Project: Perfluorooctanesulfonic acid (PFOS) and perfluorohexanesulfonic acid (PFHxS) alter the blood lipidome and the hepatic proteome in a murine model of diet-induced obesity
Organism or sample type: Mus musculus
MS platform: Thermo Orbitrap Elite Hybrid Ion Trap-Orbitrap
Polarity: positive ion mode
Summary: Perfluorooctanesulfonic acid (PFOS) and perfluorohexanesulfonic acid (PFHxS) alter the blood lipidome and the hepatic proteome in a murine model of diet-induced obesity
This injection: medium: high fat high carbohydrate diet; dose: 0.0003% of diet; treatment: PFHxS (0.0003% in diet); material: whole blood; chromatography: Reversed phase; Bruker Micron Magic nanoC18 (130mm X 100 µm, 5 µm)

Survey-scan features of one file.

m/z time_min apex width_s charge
760.583 46.93 3.1e4 34 1
1299.316 46.93 3.0e4 34 1
693.116 46.93 2.4e4 29 1
734.568 46.93 2.2e4 34 1
758.567 46.93 2.1e4 34 1
858.203 46.93 1.8e4 29 -
782.567 46.93 1.7e4 34 -
810.598 46.93 1.7e4 38 1
767.134 46.93 1.6e4 34 1
677.174 46.93 1.5e4 37 -
571.184 46.93 1.2e4 38 1
986.231 46.93 1.2e4 34 -
985.231 46.93 1.0e4 34 -
1062.228 46.93 1.0e4 29 -
1025.235 46.93 9.4e3 25 -
766.536 46.93 9.3e3 38 -
1136.248 46.93 8.6e3 33 -
989.208 46.93 8.2e3 42 -
786.599 46.93 7.8e3 34 -
1098.257 46.93 7.5e3 46 -
529.119 46.93 6.9e3 29 -
931.201 46.93 6.9e3 25 -
1135.247 46.93 6.6e3 25 -
839.173 46.93 6.4e3 17 -
747.607 46.93 6.0e3 17 -
1373.335 46.93 6.0e3 33 -
788.108 46.93 5.2e3 42 -
693.454 46.93 4.8e3 17 -
415.073 47.07 2.6e4 30 1
363.250 47.07 6.8e3 25 -
397.117 47.07 4.8e3 103 -
360.066 47.07 4.3e3 28 -
539.541 47.07 3.6e3 38 -
368.425 47.07 3.1e3 21 -
625.517 47.07 3.1e3 25 -
467.373 47.07 3.0e3 21 -
717.229 47.28 2.4e3 20 -
375.095 47.33 2.8e4 32 -
428.739 47.33 7.7e3 16 -
730.243 47.33 3.7e3 16 -
